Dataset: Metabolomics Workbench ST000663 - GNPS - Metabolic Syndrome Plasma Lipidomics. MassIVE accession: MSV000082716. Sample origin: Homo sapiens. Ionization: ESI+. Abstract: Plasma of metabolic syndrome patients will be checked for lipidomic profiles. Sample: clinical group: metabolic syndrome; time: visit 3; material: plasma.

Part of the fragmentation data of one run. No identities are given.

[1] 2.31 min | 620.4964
[620.4875,100] [184.0728,17] [88.1138,11] [560.3568,7] [533.3049,4] [532.3015,3] [602.4977,2] [125.0024,2] [603.4143,2] [133.0808,1] [163.1492,1] [579.3648,1] [560.3237,1] [104.1191,1]

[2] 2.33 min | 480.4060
[281.0496,100] [223.0631,81] [297.0801,58] [207.0328,46] [417.3719,35] [355.0704,34] [371.1069,33] [299.0657,27] [463.1262,26] [427.3664,25] [266.9980,19] [225.0409,17] [167.0615,12] [445.3634,9]

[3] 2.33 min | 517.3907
[461.1825,100] [517.3862,54] [405.1238,34] [237.1617,31] [279.1144,17] [223.0485,15] [475.1858,11] [297.1216,10] [237.1436,9] [241.1913,8] [271.2053,8] [461.2162,8] [239.1596,8] [482.3607,7]

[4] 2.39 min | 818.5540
[818.5505,100] [524.3802,36] [104.1104,15] [800.4858,14] [524.3533,10] [525.3730,8] [429.0863,6] [696.2592,4] [506.2947,3] [506.3487,3] [724.4599,2] [724.1219,2] [546.3572,2] [543.3495,2]

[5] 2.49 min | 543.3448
[543.3460,100] [506.3607,14] [104.1073,10] [513.8115,5] [459.2175,4] [506.2975,4] [483.1956,4] [341.3031,3] [503.2458,2] [477.2317,2] [184.0756,2] [439.1859,2] [472.4171,2] [447.2154,2]

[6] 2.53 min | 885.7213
[603.4662,100] [321.2110,43] [885.7217,25] [339.2218,16] [849.5189,5]

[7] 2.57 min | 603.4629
[603.4633,100] [321.2097,88] [323.2767,33] [339.2190,33] [437.1939,17] [395.1923,16] [395.1760,14] [543.2266,13] [59.0616,7] [457.2183,6] [439.1976,6] [585.5174,6] [499.1867,5] [543.1786,5]

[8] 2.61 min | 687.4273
[581.2430,100] [525.1792,67] [637.3043,56] [469.1194,26] [393.0906,21] [337.0258,15] [483.2295,10] [219.1756,10] [393.0720,7] [646.3162,6] [427.1703,6] [670.4926,5] [320.1424,5] [664.3472,4]

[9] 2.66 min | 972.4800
[637.3054,100] [654.3326,33] [972.4838,18] [581.2435,17]

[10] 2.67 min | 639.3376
[583.2495,100] [582.2462,26] [527.1886,23] [526.1853,15] [394.0894,7] [338.0277,6] [622.3150,6] [337.0227,3] [471.1198,3] [395.0944,3] [393.0860,3]

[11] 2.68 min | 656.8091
[639.3111,100] [583.2487,41] [582.2446,11] [527.1840,10] [526.1832,4] [637.3028,3]

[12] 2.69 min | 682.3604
[682.3641,100] [637.3062,23] [581.2444,13] [525.1826,5] [393.0989,1] [637.2536,1] [469.1045,1]

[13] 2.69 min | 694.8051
[579.5400,100] [694.8050,50] [637.3032,44] [686.2858,22] [581.2415,15] [634.4559,14] [581.2576,12] [525.1851,11] [656.2858,11] [658.2479,9] [184.0741,6] [632.5328,5] [634.4143,5] [656.3122,3]

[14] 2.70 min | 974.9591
[637.3046,100] [659.2875,56] [974.9623,50] [638.3101,40] [639.3113,25] [654.3303,18] [640.3149,14] [581.2438,13] [655.3365,7] [582.2423,6] [662.3252,5] [656.3375,5] [644.3141,5] [641.3181,4]

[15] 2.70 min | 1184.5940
[531.2759,100] [1184.6034,42] [548.3018,14] [637.3071,7] [397.2018,6] [411.1812,3]

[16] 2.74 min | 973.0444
[637.3049,100] [638.3098,51] [654.3317,30] [581.2430,17] [655.3353,15] [582.2467,6]

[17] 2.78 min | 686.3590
[669.3317,100] [613.2712,22] [686.3577,13] [369.1823,7] [557.2074,6] [581.2401,5]

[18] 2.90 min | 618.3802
[88.1127,100] [531.2752,36] [400.1815,11] [382.1663,10] [338.2363,10] [184.0729,7] [219.1716,6] [558.3533,5] [88.0779,5] [119.0851,5] [382.1793,5] [282.1528,4] [600.4191,4] [59.0637,3]

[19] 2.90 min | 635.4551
[355.2181,100] [373.2240,73] [575.1313,19] [575.2328,19] [515.3342,18] [591.1336,15] [337.2002,11] [305.0232,10] [278.2225,10] [295.1524,7] [59.0610,5] [555.4434,5]

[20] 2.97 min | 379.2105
[214.9505,100] [149.0223,60] [214.9631,31] [276.9750,26] [258.9664,25] [256.9829,25] [275.0138,19] [258.9834,19] [232.9665,6] [172.9408,5] [154.9350,5]

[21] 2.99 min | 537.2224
[481.1574,100] [211.0179,40] [229.0303,18] [274.9926,14] [537.2251,11] [181.0071,8] [224.8612,7] [387.1725,6] [215.0771,5] [425.0858,4] [215.0918,4] [372.9434,4] [355.0689,4] [330.9347,4]

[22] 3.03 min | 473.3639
[455.4012,100] [189.1026,36] [59.0633,12] [455.4308,5] [308.9179,4] [88.1128,3]

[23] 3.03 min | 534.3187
[119.0854,100] [237.1614,82] [517.2979,66] [399.2064,25] [135.0795,24] [281.1356,22] [291.1787,17] [235.1464,13] [397.1938,13] [120.0888,11] [430.0280,10] [517.2410,9] [293.1363,9] [400.2124,8]

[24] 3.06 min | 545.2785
[435.1656,100] [545.2788,46] [229.0037,33] [183.0390,12] [165.0347,11] [379.1060,9]

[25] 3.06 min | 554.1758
[371.1020,100] [355.0700,71] [223.0639,28] [281.0494,21] [266.9997,19] [554.1735,18] [297.0857,8] [445.1163,6] [225.0414,5] [299.0593,5] [268.9684,5] [341.0175,5] [285.0147,4] [519.1411,4]

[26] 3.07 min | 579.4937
[330.9347,100]

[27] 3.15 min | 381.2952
[381.2934,100] [323.2205,23] [260.9548,15] [149.0293,5]

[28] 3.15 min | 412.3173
[352.3127,100] [275.2593,78] [351.3103,40] [377.1966,39] [412.3216,32] [395.2362,24] [275.2747,22] [149.0215,22] [352.2940,13] [107.0707,12] [395.2802,9] [141.0936,5] [89.0616,4]

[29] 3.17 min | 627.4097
[219.1711,100] [610.4598,75] [166.0961,25] [219.1920,11]

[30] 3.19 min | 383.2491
[323.2253,100] [341.2361,40] [383.2542,28] [359.2450,4] [277.1229,3]

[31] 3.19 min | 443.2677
[323.2244,100] [309.2076,53] [443.2729,50] [341.2371,46] [383.2423,21] [327.2192,19] [401.2600,11] [383.2654,6] [359.2490,6]

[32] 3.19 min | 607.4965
[323.2277,100] [607.4973,62] [341.2387,43] [431.3893,10] [430.3754,9] [165.0906,6] [431.4061,6] [505.2213,4] [431.3690,3]

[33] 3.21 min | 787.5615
[443.2664,100] [787.5563,78] [727.5355,46] [667.5154,32] [309.2096,16] [383.2450,9] [653.5026,9] [327.2215,8] [635.4908,8] [401.2565,6] [461.2786,5]

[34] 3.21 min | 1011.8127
[667.5157,100] [1011.8075,100] [727.5363,16] [685.5272,6] [951.7876,6] [309.2105,6] [653.4979,5] [635.4907,4]

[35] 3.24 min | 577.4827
[559.4683,100] [577.4766,96] [541.4711,39] [405.3744,32] [517.2606,26] [419.3839,15] [523.4579,13] [429.3752,9] [413.3438,9] [449.3667,8] [559.3483,8] [517.3623,8] [510.9525,8] [275.2091,7]

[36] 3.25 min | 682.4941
[682.4910,100] [338.2021,15] [327.2875,10] [430.2498,10] [324.1888,10] [608.4392,9] [664.4658,8] [626.4697,6] [342.1910,4] [398.2248,4] [665.4269,4] [382.2179,3] [664.4901,2] [356.2164,2]

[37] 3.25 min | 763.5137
[763.5142,100] [727.5473,30] [635.4898,23] [653.5035,20] [309.2106,17] [401.2571,15] [419.2198,13] [383.2487,12] [327.2197,9] [475.2933,5] [667.5065,5] [719.5536,3] [667.5294,2] [419.2653,2]

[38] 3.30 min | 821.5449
[821.5409,100] [618.3161,73] [804.5153,61] [562.2542,32] [506.1916,27] [674.3802,26] [730.4421,15] [456.2127,10] [294.1075,9] [586.3486,8] [219.1735,8] [368.1818,8] [400.1487,5] [748.4483,5]

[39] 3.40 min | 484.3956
[484.3949,100] [323.2151,27] [383.2426,25] [411.2717,17] [364.2069,8] [146.0771,7] [424.2469,6] [215.0110,4]

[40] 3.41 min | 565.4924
[478.3883,100] [565.4918,69] [460.3785,28] [88.1133,12] [442.3654,11]

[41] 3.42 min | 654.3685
[637.3405,100] [581.2758,16] [654.3670,13] [353.1871,7] [525.2166,3]

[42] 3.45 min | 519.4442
[459.3452,100] [432.3477,51] [166.0511,22] [398.9912,18] [415.0033,16] [501.3604,13] [413.2714,10] [432.3727,9] [501.3946,6] [88.1126,6] [422.3658,6] [501.3718,5] [400.2771,5] [413.2513,5]

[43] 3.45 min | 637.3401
[637.3416,100] [581.2695,15] [353.1860,12] [525.2192,6] [165.0317,3] [297.1230,3] [241.0612,3] [581.2335,2] [337.0241,2] [526.0350,2] [239.0834,2] [394.8621,1] [525.1703,1] [447.9740,1]

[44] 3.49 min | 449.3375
[59.0632,100] [449.3363,80]

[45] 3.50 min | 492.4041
[102.1286,100] [363.1714,65] [492.4044,39] [475.3015,35] [419.2296,34] [307.1133,27] [419.2450,27] [475.2783,14] [325.2180,12] [269.1519,8] [60.0833,5] [330.1033,5] [264.9269,4] [475.3624,4]

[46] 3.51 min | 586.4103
[569.3867,100] [119.0842,17] [135.0845,5] [195.0284,5] [435.2959,5] [413.2737,5]

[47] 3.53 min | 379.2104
[214.9536,100] [232.9624,40] [172.9436,36] [319.0129,31] [149.0238,21] [258.9709,19] [256.9675,18] [214.9650,17] [196.9402,16] [274.9716,14] [257.0044,5]

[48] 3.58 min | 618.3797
[618.3849,100] [88.1138,29] [119.0860,7]

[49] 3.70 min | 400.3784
[88.1149,100] [383.2917,98] [134.1184,87] [199.0734,53] [149.0232,46] [116.1115,13]

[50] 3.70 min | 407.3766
[407.3728,100] [366.3268,28] [389.3621,14] [366.3104,6] [149.0211,5] [366.3447,5] [95.0845,4] [282.0620,4]

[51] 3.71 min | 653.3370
[597.2200,100] [541.1566,45] [369.1822,23] [329.0934,13] [653.3318,12] [409.0652,9] [447.1704,8] [485.0986,4] [352.9996,4] [385.1589,3]

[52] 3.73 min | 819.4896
[742.4389,100] [819.4873,22] [524.2771,17] [219.1770,11] [306.1081,10] [429.2476,6] [220.0937,4]

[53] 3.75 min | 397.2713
[323.2261,100] [216.9503,35] [149.0276,16] [380.2173,12] [150.0156,12] [256.9761,10] [200.1273,9] [71.0891,8] [150.0229,4] [121.0290,3]

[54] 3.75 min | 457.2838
[457.2816,100] [323.2243,93] [341.2345,36] [397.2680,27] [415.2842,4] [397.2908,3] [397.3162,3] [173.0448,3]

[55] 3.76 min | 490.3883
[100.1127,100] [490.3835,51] [237.1602,30] [323.2198,30] [361.1278,25] [248.9972,16] [222.9879,15] [336.1215,12] [223.1291,5] [202.9936,5] [83.0911,3]

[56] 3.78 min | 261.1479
[98.9769,100] [99.9803,36] [201.0268,23] [177.0068,16] [159.9996,15] [100.9801,12] [71.9544,3]

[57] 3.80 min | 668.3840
[651.3593,100] [668.3830,15] [595.2914,11] [353.1910,8] [297.1341,5] [649.2874,4] [165.0326,4] [119.0890,4] [237.1617,3]

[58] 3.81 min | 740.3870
[88.1131,100] [413.2681,88] [381.2765,21] [381.2930,21] [597.2972,18] [678.1590,9] [620.4039,9]

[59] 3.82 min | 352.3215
[352.3197,100] [306.3123,44] [335.2912,31] [149.0243,25] [274.9398,25] [334.2234,14] [335.2642,13] [317.2518,8] [317.3146,8] [306.3284,7] [335.2820,6] [89.0569,6] [113.0605,6] [301.6946,6]

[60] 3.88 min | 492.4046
[102.1279,100] [475.3010,36] [363.1718,35] [492.4043,27] [307.1101,23] [475.1945,6] [60.0846,6] [419.2412,6] [419.2256,5] [251.0435,5] [325.2199,3]

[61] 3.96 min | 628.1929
[355.0706,100] [371.1015,95] [628.1940,50] [445.1203,28] [223.0632,25] [281.0510,20] [266.9993,18] [341.0186,17] [429.0887,16] [297.0813,9] [593.1579,6] [285.0081,6] [207.0324,5] [299.0636,4]

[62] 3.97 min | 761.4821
[761.4863,100] [219.1736,50] [508.2823,32] [726.4540,31] [632.3249,28] [688.3982,26] [217.1593,17] [163.1120,11] [184.0717,9] [346.1735,6] [655.3977,6] [701.4083,6] [179.1070,6] [701.3717,5]

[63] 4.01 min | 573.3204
[573.3177,100] [161.1319,65] [119.0847,17] [397.1935,10] [453.2444,5] [450.9968,5] [133.0993,5] [133.0660,4] [133.1110,3] [119.0990,3] [263.1170,2] [263.1341,2]

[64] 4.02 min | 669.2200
[669.2189,100] [59.0660,23] [237.1578,12] [219.1740,9] [369.3502,9] [607.1884,8] [237.1784,5] [133.0646,2]

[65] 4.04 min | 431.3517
[431.3513,100] [298.2833,32] [297.2772,16] [167.0682,16] [413.3373,7] [165.0541,7] [151.0707,6] [174.1495,6] [71.0862,6] [403.3486,5] [221.1196,5] [207.1044,5] [191.1092,4] [175.1520,4]

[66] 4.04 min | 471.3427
[471.3423,100] [413.2693,67] [187.0367,53] [453.3459,32] [418.3327,13] [187.0919,6] [429.0705,4]

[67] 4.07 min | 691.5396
[691.5394,100] [184.0737,49] [437.3101,22] [413.2629,11] [673.5291,5] [465.3457,3] [631.2098,3] [301.1408,2] [184.9072,2]

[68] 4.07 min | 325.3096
[208.1693,100] [325.3104,43] [308.1733,35] [209.1915,34] [177.1639,21] [83.0871,16] [171.1362,16] [86.0980,15] [143.1118,14] [308.2576,14] [57.0717,12] [289.2821,7] [69.0717,7] [97.0620,4]

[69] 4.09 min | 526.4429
[88.1125,100] [327.1981,60] [136.0600,15] [482.0919,8] [89.0651,5]

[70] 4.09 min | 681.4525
[219.1753,100] [681.4618,39] [621.4478,12] [413.2571,9] [619.4105,7] [619.4543,7] [637.2935,5] [621.4177,5] [621.4846,5] [618.3958,5] [619.3806,3]

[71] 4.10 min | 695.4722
[219.1745,100] [695.4676,51] [678.4520,24] [622.3862,16] [242.1126,11] [580.5374,11] [678.4238,6] [635.2126,4] [597.4164,3] [460.2791,3]

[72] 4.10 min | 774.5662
[756.5515,100] [774.5564,73] [184.0733,27] [462.3968,6] [383.3314,6] [444.3795,5] [714.4131,4] [384.3431,3]

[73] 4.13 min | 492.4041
[102.1278,100] [363.1703,30] [475.2986,23] [492.4070,22] [307.1082,13] [419.2342,13] [251.0489,5]

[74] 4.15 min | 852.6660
[462.3951,100] [444.3841,74] [852.6714,21] [427.3590,8] [166.0854,3]

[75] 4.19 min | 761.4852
[761.4836,100] [219.1742,80] [744.4559,11] [179.1064,4] [688.3964,4]

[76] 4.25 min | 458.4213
[88.1128,100] [398.2941,44] [458.4167,25] [440.3514,17] [416.3075,13] [173.0435,13] [398.2706,7] [88.0801,6] [303.1737,6]

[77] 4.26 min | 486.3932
[444.3829,100] [486.3958,30] [88.1136,25] [366.2444,6] [166.0845,4] [149.0258,4]

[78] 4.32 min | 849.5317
[849.5368,100] [608.2618,32] [664.3196,10] [219.1752,7] [514.2152,5] [720.3903,5] [832.4281,5] [217.1588,4] [832.5096,3] [789.5031,3] [590.2670,3] [251.1655,2] [163.1111,2] [745.4991,2]

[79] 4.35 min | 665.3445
[665.3452,100] [237.1634,44] [119.0876,28] [133.0651,24] [429.1925,17] [235.1523,11] [441.1998,11] [279.1223,10] [545.2532,8] [411.1779,8] [531.2759,7] [243.1002,6] [605.2711,6] [369.2214,5]

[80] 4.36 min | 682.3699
[665.3538,100] [237.1635,50] [665.3323,47] [133.0648,44] [119.0857,35] [441.1827,31] [545.2535,29] [279.1262,25] [307.1177,23] [411.1810,19] [531.2676,16] [682.3798,16] [235.1486,13] [531.2925,11]

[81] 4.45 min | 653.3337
[653.3367,100] [339.1707,16] [597.2712,14] [283.1094,14] [369.1884,6] [447.1630,5] [313.1274,4] [227.0476,4] [262.9806,4] [281.1317,4] [413.2774,3] [417.1765,3] [556.4421,3] [531.2072,3]

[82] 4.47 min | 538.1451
[281.0494,100] [223.0645,94] [207.0344,51] [299.0630,40] [225.0461,22] [521.1213,19] [503.0910,14] [209.0067,13] [538.1469,8] [281.0738,6] [149.0450,6] [521.1048,6] [265.0202,4]

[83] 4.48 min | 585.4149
[585.4169,100] [195.0342,24] [413.2783,8] [171.1057,1] [159.1009,1] [195.0598,1]

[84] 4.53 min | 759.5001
[759.4961,100] [219.1737,63] [184.0732,11] [742.4720,11] [177.1273,7] [729.4701,5] [655.3987,5] [686.4149,5] [416.0363,4] [673.4097,4] [741.4749,4] [524.2733,2] [503.1048,2] [757.1073,2]

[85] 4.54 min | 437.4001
[256.9672,100] [377.2981,46] [149.0219,45] [420.3097,40] [274.9711,30] [316.9810,22] [350.3347,18] [150.0255,17] [419.3967,16] [419.3503,15] [392.2860,14] [437.4045,13] [88.1146,13] [59.0642,11]

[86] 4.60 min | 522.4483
[487.3779,100] [445.3669,76] [427.3561,12] [165.0914,9] [505.3907,5] [151.0751,4]

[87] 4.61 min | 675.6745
[184.0718,100] [185.0750,32] [338.3394,9] [186.0771,9] [657.5137,7] [615.4442,4]

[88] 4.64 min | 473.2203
[417.1585,100] [473.2229,35] [361.0972,13] [147.0198,10] [305.0360,6] [147.1157,5] [165.0298,5] [229.0047,4]

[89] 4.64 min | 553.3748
[553.3672,100] [477.3543,76] [519.3715,50] [379.3265,29] [169.0526,22] [362.9676,16] [416.3596,9] [386.2850,8] [125.0569,2]

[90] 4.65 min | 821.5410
[786.4998,100] [821.5423,79] [350.1737,47] [761.5079,30] [804.5142,22] [568.3483,21] [219.1717,16] [568.3209,10] [730.4274,9] [761.4845,7] [655.3794,6] [603.3297,6] [543.3563,6] [184.0713,6]

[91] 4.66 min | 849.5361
[849.5432,100] [219.1732,76] [552.1930,53] [831.5810,52] [832.5789,45] [524.2815,34] [646.3007,27] [832.5463,26] [163.1075,21] [184.0699,21] [322.0970,20] [217.1640,20] [814.4881,19] [796.5007,19]
